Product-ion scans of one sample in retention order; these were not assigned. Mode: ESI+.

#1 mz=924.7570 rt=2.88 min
m/z (Th) & Abundance % \\
565.9605 & 5 \\
677.9735 & 7 \\
789.9891 & 10 \\
790.9900 & 4 \\
922.0102 & 100 \\
923.0095 & 23 \\

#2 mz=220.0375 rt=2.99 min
m/z (Th) & Abundance % \\
102.0448 & 15 \\
118.0663 & 30 \\
119.0359 & 18 \\
119.0728 & 16 \\
120.0804 & 15 \\
121.0923 & 20 \\
132.0432 & 19 \\
136.0990 & 14 \\
146.0638 & 28 \\
147.0667 & 16 \\
148.0574 & 15 \\
148.0739 & 15 \\
149.0787 & 15 \\
160.0708 & 18 \\
176.0726 & 26 \\
178.0839 & 19 \\
183.8588 & 15 \\
188.0424 & 20 \\
203.0586 & 19 \\
204.0593 & 14 \\
205.0720 & 100 \\
206.0703 & 16 \\

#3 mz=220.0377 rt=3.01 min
m/z (Th) & Abundance % \\
95.0713 & 10 \\
102.0449 & 15 \\
106.0631 & 16 \\
115.8910 & 9 \\
118.0644 & 37 \\
120.0749 & 22 \\
122.0161 & 9 \\
128.0398 & 8 \\
131.0507 & 18 \\
147.0393 & 25 \\
147.0663 & 13 \\
148.0740 & 36 \\
158.0352 & 8 \\
161.8839 & 9 \\
164.0205 & 11 \\
175.0568 & 18 \\
176.0715 & 13 \\
186.9155 & 9 \\
188.0432 & 12 \\
189.0518 & 8 \\
204.0650 & 12 \\
205.0725 & 100 \\

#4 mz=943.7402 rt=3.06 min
m/z (Th) & Abundance % \\
261.9339 & 77 \\
382.8625 & 59 \\
389.4053 & 11 \\
463.8596 & 11 \\
506.0250 & 89 \\
513.9939 & 59 \\
545.0414 & 61 \\
578.4296 & 77 \\
621.7901 & 45 \\
625.8165 & 66 \\
640.6909 & 82 \\
649.5676 & 100 \\
657.9896 & 82 \\
667.7046 & 77 \\
751.6832 & 23 \\
755.6279 & 77 \\
756.6021 & 43 \\
771.5491 & 73 \\
850.1248 & 73 \\
866.7142 & 100 \\

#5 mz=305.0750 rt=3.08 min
m/z (Th) & Abundance % \\
110.0989 & 87 \\
131.0138 & 100 \\
134.9382 & 77 \\
152.9551 & 66 \\
155.0793 & 64 \\
240.8862 & 53 \\
259.9919 & 45 \\
263.9120 & 62 \\

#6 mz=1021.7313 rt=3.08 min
m/z (Th) & Abundance % \\
101.0021 & 100 \\
173.0760 & 10 \\
300.9551 & 29 \\
456.4437 & 30 \\
553.8676 & 37 \\
613.7515 & 25 \\
727.7797 & 19 \\
729.8859 & 14 \\
740.8635 & 23 \\
816.7040 & 19 \\
830.8704 & 40 \\
835.6158 & 18 \\
841.0325 & 26 \\
846.7795 & 21 \\
855.2212 & 42 \\
858.9910 & 18 \\
876.7267 & 25 \\
907.6020 & 36 \\
935.5873 & 17 \\
944.0203 & 58 \\
944.9658 & 18 \\
950.0705 & 12 \\

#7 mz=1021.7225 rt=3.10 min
m/z (Th) & Abundance % \\
128.9512 & 26 \\
163.0303 & 40 \\
176.9753 & 27 \\
321.9953 & 35 \\
422.4144 & 28 \\
449.7964 & 29 \\
528.5155 & 42 \\
598.8293 & 27 \\
621.1197 & 33 \\
654.7969 & 19 \\
659.6645 & 21 \\
734.2904 & 28 \\
788.7475 & 29 \\
809.7227 & 21 \\
820.7469 & 16 \\
828.6570 & 36 \\
837.7223 & 25 \\
847.1786 & 29 \\
943.9876 & 100 \\
944.9484 & 22 \\
945.0280 & 31 \\
1010.1017 & 22 \\

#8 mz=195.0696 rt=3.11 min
m/z (Th) & Abundance % \\
134.9381 & 32 \\
138.9463 & 100 \\
156.9710 & 95 \\
168.8990 & 12 \\
168.9249 & 95 \\

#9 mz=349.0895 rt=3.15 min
m/z (Th) & Abundance % \\
146.9261 & 63 \\
178.8362 & 83 \\
238.8738 & 39 \\
254.0381 & 27 \\
330.8588 & 100 \\
341.7605 & 32 \\

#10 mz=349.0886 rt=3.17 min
m/z (Th) & Abundance % \\
114.9459 & 59 \\
128.8948 & 45 \\
173.0712 & 35 \\
187.0570 & 54 \\
201.1037 & 68 \\
221.9144 & 87 \\
297.9073 & 100 \\
301.0001 & 51 \\
320.3833 & 42 \\
322.9068 & 48 \\
323.9484 & 52 \\

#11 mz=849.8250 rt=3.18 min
m/z (Th) & Abundance % \\
172.0720 & 34 \\
200.0383 & 49 \\
221.1886 & 40 \\
319.9310 & 26 \\
348.2260 & 26 \\
441.9842 & 42 \\
457.1286 & 37 \\
517.6868 & 34 \\
531.9528 & 23 \\
540.7426 & 25 \\
543.9731 & 40 \\
565.0762 & 40 \\
638.3956 & 27 \\
649.7805 & 29 \\
655.7246 & 38 \\
671.0101 & 46 \\
674.9599 & 34 \\
675.9710 & 39 \\
807.9986 & 100 \\
809.0043 & 40 \\
809.0439 & 40 \\
810.0009 & 23 \\

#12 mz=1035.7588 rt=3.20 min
m/z (Th) & Abundance % \\
120.9850 & 25 \\
261.0810 & 23 \\
325.2716 & 29 \\
365.1964 & 26 \\
412.7962 & 29 \\
413.8644 & 35 \\
422.9139 & 33 \\
445.3757 & 32 \\
457.9333 & 25 \\
500.1903 & 21 \\
526.4954 & 34 \\
598.8931 & 24 \\
628.8322 & 28 \\
629.0667 & 29 \\
638.9389 & 24 \\
662.6946 & 24 \\
682.9514 & 27 \\
746.7747 & 22 \\
836.8591 & 23 \\
859.2771 & 38 \\
923.6697 & 24 \\
943.9927 & 100 \\

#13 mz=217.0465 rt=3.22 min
m/z (Th) & Abundance % \\
128.9829 & 42 \\
132.0432 & 64 \\
134.9405 & 41 \\
138.9557 & 30 \\
140.9523 & 38 \\
141.0681 & 30 \\
155.1363 & 22 \\
194.9396 & 40 \\
205.0744 & 100 \\

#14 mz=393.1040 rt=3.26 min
m/z (Th) & Abundance % \\
105.9025 & 52 \\
110.0628 & 100 \\
144.9834 & 54 \\
149.0276 & 85 \\
156.9512 & 56 \\
162.0029 & 57 \\
175.0453 & 57 \\
199.0037 & 80 \\
215.9249 & 74 \\
253.0716 & 100 \\
262.9011 & 76 \\
276.3313 & 59 \\
276.9901 & 30 \\

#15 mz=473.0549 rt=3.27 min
m/z (Th) & Abundance % \\
143.8402 & 36 \\
146.0518 & 42 \\
148.0768 & 33 \\
162.9186 & 51 \\
163.9389 & 42 \\
174.0277 & 42 \\
189.0466 & 42 \\
189.0981 & 100 \\
191.1127 & 43 \\
202.9140 & 41 \\
203.0331 & 40 \\
229.1502 & 36 \\
244.0945 & 34 \\
255.0702 & 40 \\
265.2912 & 47 \\
294.1133 & 35 \\
319.9025 & 41 \\
334.1105 & 33 \\
376.2166 & 55 \\
405.1502 & 81 \\
406.1310 & 37 \\
408.0585 & 37 \\

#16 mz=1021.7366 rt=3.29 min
m/z (Th) & Abundance % \\
134.9984 & 28 \\
216.9150 & 21 \\
428.3297 & 23 \\
434.0037 & 26 \\
442.8340 & 23 \\
472.8008 & 20 \\
500.6667 & 31 \\
501.1523 & 21 \\
527.0115 & 27 \\
528.4798 & 22 \\
552.7816 & 21 \\
558.8015 & 27 \\
576.0100 & 20 \\
612.7462 & 19 \\
701.7880 & 23 \\
734.8897 & 27 \\
811.2476 & 23 \\
812.3589 & 25 \\
830.0046 & 20 \\
852.3137 & 34 \\
943.9914 & 100 \\
945.0396 & 19 \\

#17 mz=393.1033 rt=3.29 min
m/z (Th) & Abundance % \\
149.0249 & 65 \\
158.9221 & 35 \\
159.0300 & 100 \\
175.0506 & 54 \\
215.9132 & 69 \\
229.0568 & 90 \\
237.0228 & 90 \\
246.1167 & 94 \\
258.9084 & 17 \\
308.8752 & 83 \\
328.8348 & 75 \\
333.1945 & 92 \\
349.1887 & 75 \\
371.1748 & 10 \\
391.1942 & 44 \\

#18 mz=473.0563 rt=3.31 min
m/z (Th) & Abundance % \\
96.9903 & 87 \\
146.0590 & 70 \\
147.0613 & 50 \\
160.0783 & 30 \\
161.9623 & 65 \\
189.1205 & 65 \\
214.0718 & 48 \\
219.1214 & 8 \\
224.9099 & 48 \\
238.0134 & 72 \\
255.0829 & 55 \\
290.9001 & 72 \\
295.8942 & 100 \\
313.1924 & 40 \\
321.7990 & 68 \\
349.9588 & 68 \\
359.9514 & 38 \\
372.2049 & 17 \\
388.1454 & 63 \\
397.8431 & 95 \\
446.8678 & 72 \\

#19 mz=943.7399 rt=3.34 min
m/z (Th) & Abundance % \\
133.9850 & 93 \\
234.9283 & 50 \\
359.8644 & 75 \\
390.9617 & 59 \\
424.9748 & 100 \\
489.0448 & 82 \\
498.4955 & 73 \\
501.2544 & 68 \\
603.2939 & 77 \\
622.9414 & 59 \\
638.8478 & 57 \\
646.8054 & 84 \\
657.6622 & 73 \\
660.1400 & 82 \\
740.4027 & 77 \\
773.9828 & 89 \\
815.6518 & 52 \\
851.1921 & 91 \\
879.1027 & 75 \\
891.7940 & 86 \\
902.0374 & 86 \\

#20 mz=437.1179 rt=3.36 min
m/z (Th) & Abundance % \\
167.0058 & 100 \\
252.3154 & 59 \\
309.1409 & 86 \\
309.2074 & 50 \\
386.8876 & 89 \\
431.0812 & 77 \\
433.8915 & 82 \\

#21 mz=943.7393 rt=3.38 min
m/z (Th) & Abundance % \\
361.8117 & 69 \\
431.7801 & 44 \\
446.9564 & 96 \\
460.8511 & 83 \\
511.4927 & 81 \\
515.3710 & 52 \\
522.7938 & 59 \\
531.8015 & 100 \\
538.8838 & 54 \\
549.7350 & 48 \\
563.0249 & 70 \\
611.0134 & 43 \\
642.8791 & 74 \\
672.9915 & 48 \\
678.0038 & 46 \\
715.3716 & 74 \\
725.1032 & 74 \\
752.9824 & 61 \\
778.0974 & 78 \\
806.7360 & 35 \\
902.0527 & 78 \\
937.8048 & 46 \\

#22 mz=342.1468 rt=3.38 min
m/z (Th) & Abundance % \\
112.0753 & 100 \\
117.0746 & 34 \\
130.0838 & 25 \\
192.0577 & 4 \\
195.1815 & 32 \\
228.8521 & 30 \\
229.1472 & 33 \\
245.1342 & 34 \\
282.9343 & 7 \\
325.2106 & 36 \\

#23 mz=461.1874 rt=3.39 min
m/z (Th) & Abundance % \\
121.0687 & 52 \\
183.1417 & 14 \\
210.9761 & 24 \\
211.1425 & 100 \\
212.0992 & 12 \\
224.9369 & 35 \\
225.1548 & 27 \\
237.1576 & 39 \\
272.8553 & 38 \\
287.0028 & 34 \\
320.8538 & 36 \\
325.0096 & 16 \\
335.8336 & 39 \\
373.2194 & 32 \\
381.0771 & 46 \\
382.7003 & 14 \\
382.8897 & 25 \\
383.1000 & 11 \\
385.1791 & 16 \\
388.2240 & 60 \\
419.1650 & 36 \\

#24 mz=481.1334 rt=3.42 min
m/z (Th) & Abundance % \\
131.0071 & 59 \\
223.2239 & 73 \\
256.8886 & 41 \\
270.8996 & 51 \\
279.8962 & 47 \\
314.3455 & 30 \\
325.2861 & 31 \\
357.1291 & 41 \\
418.6968 & 100 \\

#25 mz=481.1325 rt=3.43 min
m/z (Th) & Abundance % \\
121.1646 & 48 \\
162.2132 & 70 \\
166.0967 & 68 \\
174.8795 & 72 \\
179.9907 & 86 \\
200.0552 & 74 \\
235.8966 & 70 \\
236.2543 & 82 \\
280.8859 & 44 \\
282.8774 & 70 \\
288.9246 & 62 \\
295.1212 & 100 \\
297.9830 & 80 \\
314.0420 & 74 \\
337.2064 & 68 \\
344.9397 & 100 \\
350.9016 & 70 \\
375.0750 & 84 \\
400.9218 & 64 \\
420.9435 & 60 \\
425.1599 & 52 \\
469.3625 & 50 \\

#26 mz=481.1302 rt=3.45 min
m/z (Th) & Abundance % \\
156.0946 & 90 \\
162.9669 & 100 \\
204.9348 & 71 \\
283.1384 & 90 \\
299.7513 & 98 \\
319.3332 & 94 \\
320.3832 & 50 \\
330.0594 & 60 \\
345.2353 & 75 \\
350.8865 & 71 \\
373.3654 & 87 \\
417.8579 & 10 \\
478.3301 & 48 \\

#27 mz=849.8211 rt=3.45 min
m/z (Th) & Abundance % \\
121.1339 & 31 \\
133.9828 & 29 \\
301.2383 & 35 \\
342.8985 & 27 \\
350.9350 & 30 \\
368.9789 & 33 \\
473.9005 & 37 \\
499.8387 & 38 \\
513.6959 & 33 \\
542.6323 & 37 \\
550.9207 & 35 \\
558.8107 & 34 \\
563.9507 & 38 \\
622.7381 & 41 \\
657.8268 & 24 \\
675.9581 & 34 \\
688.7733 & 25 \\
691.8846 & 25 \\
741.9527 & 34 \\
805.8372 & 41 \\
807.9956 & 100 \\
809.0268 & 42 \\

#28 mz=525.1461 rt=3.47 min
m/z (Th) & Abundance % \\
205.8818 & 80 \\
207.7594 & 93 \\
223.9052 & 72 \\
236.9553 & 80 \\
245.9013 & 83 \\
249.0415 & 83 \\
297.9829 & 78 \\
304.8902 & 85 \\
321.9312 & 100 \\
331.9133 & 61 \\
400.8858 & 50 \\
412.4929 & 70 \\
413.9291 & 57 \\
453.9852 & 76 \\
454.3033 & 96 \\
459.3056 & 63 \\
476.8948 & 67 \\
485.2973 & 67 \\
507.6827 & 67 \\
508.0729 & 85 \\
523.2215 & 83 \\
523.4537 & 89 \\

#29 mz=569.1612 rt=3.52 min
m/z (Th) & Abundance % \\
95.0111 & 51 \\
101.0180 & 65 \\
182.0927 & 46 \\
199.0879 & 24 \\
237.0226 & 59 \\
262.1013 & 60 \\
276.8906 & 73 \\
327.8826 & 68 \\
331.0507 & 63 \\
341.0140 & 100 \\
367.0241 & 57 \\
376.8692 & 54 \\
389.2754 & 56 \\
400.9415 & 44 \\
433.1747 & 51 \\
441.9923 & 27 \\
449.2733 & 60 \\
451.9941 & 32 \\
470.1774 & 59 \\
475.5439 & 56 \\
480.8361 & 49 \\
551.7384 & 43 \\

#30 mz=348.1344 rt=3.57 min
m/z (Th) & Abundance % \\
95.0888 & 8 \\
100.9921 & 9 \\
112.0762 & 74 \\
113.0802 & 8 \\
114.8713 & 6 \\
117.1026 & 7 \\
121.0646 & 100 \\
122.0668 & 8 \\
131.0025 & 8 \\
151.0022 & 14 \\
155.0571 & 11 \\
172.0930 & 8 \\
176.9332 & 8 \\
203.0219 & 6 \\
211.1468 & 10 \\
237.1730 & 8 \\
240.9178 & 6 \\
242.0095 & 10 \\
256.1395 & 6 \\
263.1239 & 11 \\
301.0140 & 3 \\
309.2043 & 5 \\

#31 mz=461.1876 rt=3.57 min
m/z (Th) & Abundance % \\
97.9512 & 13 \\
112.0734 & 23 \\
117.1048 & 14 \\
121.0157 & 17 \\
121.0653 & 100 \\
140.1407 & 11 \\
183.1521 & 13 \\
211.1417 & 41 \\
237.1551 & 12 \\
238.1671 & 16 \\
252.1671 & 13 \\
256.9332 & 13 \\
271.8799 & 12 \\
323.1681 & 12 \\
341.2459 & 13 \\
348.2327 & 37 \\
354.8647 & 14 \\
355.9865 & 12 \\
362.0162 & 14 \\
414.2128 & 12 \\
438.2183 & 11 \\
445.2918 & 13 \\

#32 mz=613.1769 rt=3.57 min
m/z (Th) & Abundance % \\
107.9648 & 47 \\
164.9215 & 27 \\
308.9838 & 54 \\
331.2249 & 60 \\
331.9424 & 100 \\
382.8748 & 42 \\
384.8980 & 36 \\
393.3624 & 39 \\
439.9741 & 39 \\
441.1103 & 51 \\
442.4908 & 10 \\
458.7728 & 43 \\
459.6642 & 62 \\
471.8970 & 33 \\
509.2402 & 30 \\
518.7517 & 28 \\
521.0020 & 48 \\
610.3790 & 32 \\
611.4908 & 44 \\

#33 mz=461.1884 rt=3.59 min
m/z (Th) & Abundance % \\
101.8982 & 10 \\
104.9320 & 12 \\
105.9251 & 10 \\
110.0782 & 10 \\
112.0764 & 100 \\
113.0781 & 15 \\
121.0651 & 81 \\
131.0014 & 12 \\
177.1159 & 10 \\
181.1353 & 12 \\
183.1502 & 20 \\
196.0445 & 10 \\
198.8972 & 10 \\
211.1446 & 27 \\
237.1556 & 19 \\
238.1702 & 11 \\
296.2360 & 13 \\
324.2281 & 10 \\
337.0421 & 10 \\
347.9663 & 11 \\
348.2266 & 27 \\
444.2678 & 10 \\

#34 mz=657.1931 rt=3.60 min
m/z (Th) & Abundance % \\
192.9248 & 100 \\
264.7730 & 76 \\
273.0593 & 61 \\
318.8144 & 53 \\
353.9730 & 68 \\
359.8573 & 63 \\
383.3885 & 34 \\
397.1848 & 44 \\
398.9518 & 70 \\
403.0208 & 41 \\
439.2856 & 61 \\
449.5396 & 59 \\
462.0013 & 36 \\
474.8979 & 59 \\
481.0898 & 54 \\
557.1329 & 8 \\
568.9484 & 76 \\
592.7819 & 86 \\
612.0718 & 61 \\
650.7147 & 14 \\

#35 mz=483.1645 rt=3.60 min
m/z (Th) & Abundance % \\
129.0712 & 82 \\
153.0242 & 66 \\
238.1057 & 75 \\
242.0746 & 16 \\
270.9651 & 86 \\
285.8880 & 82 \\
310.9180 & 100 \\
314.1585 & 86 \\
321.9493 & 79 \\
337.1809 & 75 \\
368.1998 & 32 \\
370.1998 & 64 \\
398.8445 & 54 \\
399.6756 & 50 \\
448.8815 & 50 \\
450.2403 & 73 \\
466.3277 & 52 \\
480.8759 & 87 \\
481.2646 & 62 \\

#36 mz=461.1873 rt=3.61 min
m/z (Th) & Abundance % \\
112.0747 & 44 \\
113.0738 & 6 \\
121.0644 & 100 \\
121.1099 & 6 \\
122.0692 & 11 \\
142.8417 & 7 \\
144.9092 & 7 \\
180.1376 & 6 \\
181.1326 & 6 \\
183.1493 & 8 \\
184.1640 & 9 \\
196.9428 & 6 \\
198.2521 & 5 \\
211.1444 & 22 \\
212.1412 & 7 \\
237.1611 & 5 \\
238.1620 & 5 \\
265.8233 & 5 \\
348.2265 & 18 \\
349.2239 & 11 \\
349.2453 & 6 \\
428.8408 & 5 \\

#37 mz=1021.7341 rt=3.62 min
m/z (Th) & Abundance % \\
101.0001 & 41 \\
108.9971 & 36 \\
135.0054 & 42 \\
147.0083 & 41 \\
288.9111 & 35 \\
387.8830 & 60 \\
468.8631 & 34 \\
501.8745 & 29 \\
607.7169 & 38 \\
631.9406 & 45 \\
660.1919 & 46 \\
720.6782 & 37 \\
762.7571 & 40 \\
766.7528 & 32 \\
829.0821 & 35 \\
841.4487 & 36 \\
847.1971 & 50 \\
943.9911 & 100 \\
945.0108 & 37 \\
945.0903 & 36 \\
987.0035 & 36 \\
1002.0101 & 32 \\

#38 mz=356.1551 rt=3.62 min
m/z (Th) & Abundance % \\
112.0202 & 34 \\
112.0771 & 100 \\
113.0823 & 40 \\
131.0002 & 51 \\
191.0386 & 39 \\
192.0798 & 40 \\
212.9233 & 43 \\
223.0069 & 35 \\
233.0685 & 34 \\
243.1646 & 72 \\
256.9109 & 38 \\
259.7194 & 17 \\
294.8785 & 37 \\
320.1769 & 33 \\
331.1706 & 23 \\

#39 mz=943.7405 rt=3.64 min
m/z (Th) & Abundance % \\
107.9669 & 96 \\
304.9599 & 66 \\
332.8497 & 79 \\
378.9628 & 77 \\
420.9601 & 77 \\
422.8487 & 100 \\
454.3206 & 51 \\
483.2924 & 28 \\
529.1935 & 57 \\
530.2516 & 34 \\
541.9747 & 66 \\
552.4218 & 64 \\
554.4538 & 47 \\
564.1308 & 57 \\
585.7574 & 72 \\
634.8308 & 68 \\
648.2345 & 89 \\
657.9286 & 68 \\
683.7271 & 53 \\
708.7282 & 45 \\
710.8597 & 55 \\
904.8229 & 55 \\

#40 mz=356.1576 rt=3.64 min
m/z (Th) & Abundance % \\
101.9806 & 38 \\
112.0740 & 99 \\
113.0781 & 31 \\
191.0661 & 35 \\
196.1058 & 30 \\
200.9853 & 17 \\
221.8967 & 25 \\
226.0757 & 23 \\
243.1666 & 100 \\
245.7892 & 31 \\
249.1014 & 30 \\
287.1885 & 15 \\
294.9538 & 28 \\
299.2109 & 23 \\
308.8510 & 20 \\

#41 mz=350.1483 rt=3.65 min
m/z (Th) & Abundance % \\
109.0262 & 45 \\
121.0665 & 100 \\
185.1593 & 37 \\
187.7901 & 16 \\
203.0645 & 37 \\
238.9265 & 51 \\
240.0969 & 41 \\
241.9910 & 27 \\

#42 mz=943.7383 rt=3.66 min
m/z (Th) & Abundance % \\
175.0297 & 54 \\
257.0674 & 67 \\
334.8862 & 89 \\
337.8904 & 75 \\
345.1359 & 86 \\
409.0566 & 61 \\
412.8532 & 56 \\
442.4994 & 63 \\
483.2751 & 56 \\
483.3170 & 72 \\
492.9220 & 60 \\
538.8149 & 77 \\
568.6781 & 49 \\
596.8546 & 81 \\
641.9716 & 53 \\
718.6710 & 72 \\
804.8949 & 58 \\
820.7769 & 54 \\
858.5430 & 49 \\
902.9862 & 49 \\
905.5297 & 56 \\
941.5149 & 100 \\

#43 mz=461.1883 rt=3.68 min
m/z (Th) & Abundance % \\
102.9878 & 5 \\
112.0413 & 4 \\
112.0765 & 29 \\
113.0780 & 6 \\
121.0643 & 100 \\
122.0658 & 6 \\
139.0802 & 4 \\
140.1391 & 6 \\
183.1466 & 23 \\
184.1566 & 8 \\
196.9037 & 4 \\
211.1436 & 25 \\
226.1594 & 5 \\
237.1616 & 12 \\
238.1639 & 9 \\
280.2225 & 4 \\
296.2325 & 7 \\
296.2631 & 4 \\
307.1987 & 4 \\
324.2259 & 13 \\
348.2263 & 20 \\
349.2247 & 8 \\

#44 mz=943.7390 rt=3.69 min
m/z (Th) & Abundance % \\
112.9701 & 58 \\
115.0377 & 78 \\
231.0704 & 69 \\
384.2384 & 46 \\
396.9388 & 63 \\
425.7962 & 53 \\
435.3067 & 61 \\
442.2731 & 73 \\
483.2791 & 63 \\
513.7774 & 61 \\
544.7488 & 44 \\
575.7953 & 68 \\
605.7510 & 54 \\
629.8708 & 41 \\
671.0568 & 39 \\
707.9598 & 66 \\
783.1242 & 41 \\
797.7675 & 53 \\
807.8898 & 63 \\
900.4158 & 51 \\
922.0617 & 100 \\
932.9476 & 64 \\

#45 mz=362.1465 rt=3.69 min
m/z (Th) & Abundance % \\
106.0419 & 14 \\
111.9591 & 10 \\
112.0742 & 18 \\
112.0961 & 25 \\
121.0660 & 100 \\
121.9546 & 9 \\
122.0667 & 19 \\
156.1345 & 24 \\
195.7714 & 18 \\
204.0782 & 9 \\
217.1023 & 12 \\
222.1814 & 11 \\
249.1550 & 39 \\
250.1579 & 24 \\
258.9213 & 17 \\
265.0062 & 16 \\

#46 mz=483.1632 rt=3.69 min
m/z (Th) & Abundance % \\
122.0711 & 73 \\
188.9591 & 48 \\
233.0350 & 14 \\
247.9875 & 8 \\
260.8657 & 78 \\
262.9431 & 100 \\
279.1009 & 16 \\
318.2212 & 79 \\
340.8416 & 43 \\
351.2671 & 67 \\
367.1235 & 63 \\
368.8606 & 59 \\
425.1845 & 35 \\
427.9283 & 8 \\
440.2072 & 41 \\
463.2940 & 56 \\
464.2669 & 51 \\
466.2846 & 44 \\
480.8583 & 38 \\
481.2512 & 49 \\

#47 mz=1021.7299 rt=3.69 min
m/z (Th) & Abundance % \\
108.1261 & 34 \\
334.7258 & 22 \\
347.1500 & 24 \\
483.3054 & 33 \\
496.7424 & 29 \\
519.9219 & 21 \\
610.8068 & 17 \\
666.9901 & 20 \\
689.7455 & 49 \\
695.9481 & 46 \\
713.6906 & 23 \\
748.8104 & 31 \\
753.9440 & 39 \\
764.7700 & 47 \\
777.9476 & 31 \\
789.9730 & 21 \\
812.9095 & 26 \\
854.5873 & 24 \\
873.2773 & 21 \\
943.9833 & 100 \\
985.7782 & 38 \\
1001.9344 & 21 \\

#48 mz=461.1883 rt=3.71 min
m/z (Th) & Abundance % \\
108.0185 & 4 \\
111.0449 & 3 \\
112.0751 & 66 \\
113.0781 & 9 \\
121.0643 & 100 \\
122.0695 & 13 \\
128.8247 & 3 \\
164.1099 & 4 \\
183.1483 & 17 \\
191.0027 & 4 \\
197.1662 & 3 \\
211.1438 & 21 \\
212.1464 & 11 \\
223.1494 & 3 \\
224.1912 & 4 \\
228.1618 & 5 \\
237.1645 & 5 \\
296.2306 & 8 \\
297.2343 & 5 \\
321.0497 & 3 \\
348.2263 & 21 \\
349.2314 & 7 \\

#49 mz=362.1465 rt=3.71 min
m/z (Th) & Abundance % \\
112.0756 & 11 \\
113.0843 & 3 \\
121.0647 & 100 \\
122.0684 & 18 \\
123.0714 & 3 \\
249.1581 & 29 \\
249.2014 & 4 \\
250.1618 & 5 \\

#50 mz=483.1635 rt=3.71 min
m/z (Th) & Abundance % \\
124.9886 & 52 \\
133.0812 & 67 \\
166.9596 & 67 \\
197.0013 & 53 \\
227.9557 & 86 \\
230.1092 & 66 \\
301.1277 & 64 \\
317.0079 & 45 \\
343.3888 & 9 \\
370.2033 & 59 \\
433.6512 & 41 \\
441.3191 & 100 \\
466.2758 & 43 \\
467.1787 & 83 \\
477.3860 & 31 \\
480.7440 & 64 \\
481.2552 & 53 \\

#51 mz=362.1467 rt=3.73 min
m/z (Th) & Abundance % \\
112.0753 & 16 \\
113.0789 & 6 \\
121.0645 & 100 \\
122.0673 & 8 \\
123.0759 & 5 \\
141.1013 & 3 \\
249.1600 & 23 \\
250.1631 & 3 \\

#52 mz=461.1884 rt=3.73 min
m/z (Th) & Abundance % \\
95.9153 & 4 \\
106.0808 & 4 \\
107.0154 & 4 \\
112.0759 & 30 \\
113.0778 & 7 \\
121.0645 & 100 \\
122.0689 & 12 \\
130.0883 & 4 \\
140.1416 & 5 \\
140.9027 & 4 \\
183.1501 & 27 \\
184.1542 & 5 \\
208.1526 & 4 \\
211.1436 & 29 \\
212.1488 & 4 \\
237.1613 & 10 \\
238.1640 & 5 \\
276.7749 & 4 \\
296.2304 & 7 \\
324.2268 & 5 \\
348.2253 & 19 \\
349.2270 & 7 \\

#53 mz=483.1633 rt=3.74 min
m/z (Th) & Abundance % \\
107.9647 & 82 \\
189.0466 & 96 \\
214.1360 & 65 \\
236.9891 & 85 \\
341.0326 & 49 \\
341.2091 & 100 \\
371.2112 & 60 \\
377.1361 & 51 \\
383.8873 & 9 \\
384.2227 & 60 \\
453.7775 & 65 \\
463.2768 & 80 \\
465.2923 & 45 \\
466.9681 & 49 \\
481.2613 & 60 \\

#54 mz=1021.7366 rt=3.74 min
m/z (Th) & Abundance % \\
106.0275 & 29 \\
151.8937 & 20 \\
192.9413 & 24 \\
290.0250 & 32 \\
336.0196 & 38 \\
379.9240 & 29 \\
384.2188 & 37 \\
437.8267 & 23 \\
463.0669 & 31 \\
483.2942 & 28 \\
484.2946 & 24 \\
497.7275 & 28 \\
526.3350 & 40 \\
551.2012 & 30 \\
664.7559 & 24 \\
677.5944 & 24 \\
775.6732 & 23 \\
913.9811 & 15 \\
943.9944 & 100 \\
944.1072 & 22 \\
983.9730 & 23 \\
994.5582 & 23 \\

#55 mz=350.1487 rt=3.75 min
m/z (Th) & Abundance % \\
117.0509 & 40 \\
121.0655 & 100 \\
122.0689 & 41 \\
123.0781 & 23 \\
162.1271 & 30 \\
247.9562 & 10 \\
250.1454 & 17 \\
288.9788 & 26 \\

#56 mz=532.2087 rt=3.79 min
m/z (Th) & Abundance % \\
101.9624 & 23 \\
110.0864 & 18 \\
121.0633 & 32 \\
134.9855 & 17 \\
140.0795 & 18 \\
183.1150 & 100 \\
184.1084 & 20 \\
250.9864 & 22 \\
253.9590 & 23 \\
255.1911 & 21 \\
264.1547 & 21 \\
279.9427 & 18 \\
282.1779 & 34 \\
292.0078 & 23 \\
299.2072 & 17 \\
309.2216 & 26 \\
341.1135 & 17 \\
368.8792 & 19 \\
403.1885 & 20 \\
419.2596 & 17 \\
419.2935 & 20 \\
420.4536 & 20 \\

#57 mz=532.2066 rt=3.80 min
m/z (Th) & Abundance % \\
121.0621 & 60 \\
140.0682 & 76 \\
143.0774 & 22 \\
161.0139 & 28 \\
183.1133 & 100 \\
184.1151 & 29 \\
186.9263 & 27 \\
199.1328 & 31 \\
237.1544 & 26 \\
239.1785 & 28 \\
254.1842 & 47 \\
267.0348 & 35 \\
267.1096 & 26 \\
282.1765 & 24 \\
301.1588 & 31 \\
342.8432 & 29 \\
367.2696 & 48 \\
368.2720 & 42 \\
419.2620 & 25 \\
420.2495 & 29 \\
432.8269 & 26 \\
473.9005 & 26 \\

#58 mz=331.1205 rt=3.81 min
m/z (Th) & Abundance % \\
129.1276 & 81 \\
145.0649 & 77 \\
153.0216 & 68 \\
156.0921 & 11 \\
172.1112 & 77 \\
178.9215 & 81 \\
194.9340 & 85 \\
252.9102 & 100 \\
273.9445 & 66 \\
283.2556 & 11 \\
289.0818 & 11 \\
292.1370 & 83 \\

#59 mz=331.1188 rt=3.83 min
m/z (Th) & Abundance % \\
152.9379 & 80 \\
168.9638 & 18 \\
170.0650 & 96 \\
171.0866 & 100 \\
172.0929 & 88 \\
180.9705 & 10 \\
189.0958 & 36 \\
194.9924 & 62 \\
201.9202 & 56 \\
203.9303 & 52 \\
219.0331 & 22 \\
320.0592 & 100 \\
329.1958 & 58 \\

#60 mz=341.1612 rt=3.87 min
m/z (Th) & Abundance % \\
112.0758 & 100 \\
126.9905 & 26 \\
133.0631 & 38 \\
134.9454 & 28 \\
162.0158 & 37 \\
173.0632 & 27 \\
182.0688 & 17 \\
184.1506 & 19 \\
215.0867 & 33 \\
228.1667 & 52 \\
257.0037 & 32 \\
264.9125 & 8 \\
312.1548 & 33 \\
314.9141 & 4 \\

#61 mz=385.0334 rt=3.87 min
m/z (Th) & Abundance % \\
100.0395 & 38 \\
107.0466 & 45 \\
121.0640 & 36 \\
125.0334 & 44 \\
135.0402 & 32 \\
145.1035 & 51 \\
158.9349 & 46 \\
180.0950 & 48 \\
183.1527 & 39 \\
188.0672 & 100 \\
192.1021 & 50 \\
200.0160 & 50 \\
217.0790 & 38 \\
269.9442 & 43 \\
317.2101 & 43 \\
322.0710 & 22 \\
360.9325 & 4 \\

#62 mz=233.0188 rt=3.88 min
m/z (Th) & Abundance % \\
112.0745 & 100 \\
112.1151 & 11 \\
120.9677 & 41 \\
121.0643 & 65 \\
122.9634 & 35 \\
134.9615 & 28 \\
143.0871 & 30 \\
144.0781 & 32 \\
149.9306 & 13 \\
152.0016 & 32 \\
155.9681 & 26 \\
162.0892 & 29 \\
163.9493 & 14 \\
166.9830 & 29 \\
172.0723 & 24 \\
223.9264 & 35 \\

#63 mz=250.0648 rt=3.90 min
m/z (Th) & Abundance % \\
121.0646 & 100 \\
122.0668 & 25 \\
125.9876 & 22 \\
152.0410 & 27 \\
158.0303 & 32 \\
165.0296 & 43 \\
167.0369 & 25 \\
169.0190 & 22 \\
170.0444 & 25 \\
171.0451 & 29 \\
179.9747 & 24 \\
183.0482 & 24 \\
186.0459 & 24 \\
188.0547 & 23 \\
193.0658 & 26 \\
194.0571 & 23 \\
200.0581 & 26 \\
219.0804 & 25 \\
220.0979 & 29 \\
225.0893 & 25 \\
235.0721 & 26 \\
238.0965 & 24 \\

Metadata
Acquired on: maXis
Run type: standard
Material: natural product library compound MLS001141366
Method: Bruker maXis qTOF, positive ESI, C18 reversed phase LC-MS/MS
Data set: NIH Natural Products Library
Repository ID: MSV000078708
